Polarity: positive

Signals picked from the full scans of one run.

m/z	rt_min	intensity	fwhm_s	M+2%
204.047	0.30	1.2e4	2	-
275.987	0.30	9.1e3	2	-
145.007	0.30	8.1e3	1	-
216.953	0.30	7.5e3	2	-
186.037	0.30	6.4e3	2	-
177.572	0.30	5.2e3	2	-
318.028	0.30	5.0e3	1	-
292.983	0.30	3.2e3	2	-
101.048	0.30	2.2e3	2	-
124.041	0.31	1.6e4	2	-
125.038	0.31	1.3e4	2	-
245.000	0.31	1.2e4	1	-
245.234	0.31	1.2e4	2	-
100.548	0.31	1.1e4	2	-
283.027	0.31	1.0e4	1	-
341.103	0.31	9.1e3	2	-
178.121	0.31	8.9e3	1	-
182.963	0.31	8.8e3	1	-
200.975	0.31	7.8e3	1	-
323.094	0.31	7.2e3	2	-
277.001	0.31	6.0e3	1	-
126.998	0.31	5.4e3	1	-
164.067	0.31	5.2e3	2	-
168.566	0.31	5.1e3	2	-
186.635	0.31	5.0e3	2	-
371.961	0.31	4.3e3	2	-
152.036	0.31	4.1e3	2	-
73.532	0.31	3.7e3	2	-
153.033	0.31	3.5e3	2	-
159.561	0.31	3.5e3	2	-
441.970	0.31	3.1e3	1	-
398.913	0.31	3.0e3	1	-
82.537	0.31	2.9e3	2	-
282.064	0.31	2.6e3	1	-
91.543	0.31	2.4e3	2	-
342.103	0.31	9.0e3	1	-
372.262	0.31	5.5e3	2	-
100.024	0.31	3.2e3	2	-
109.076	0.31	3.1e3	2	-
324.094	0.31	2.7e3	2	-
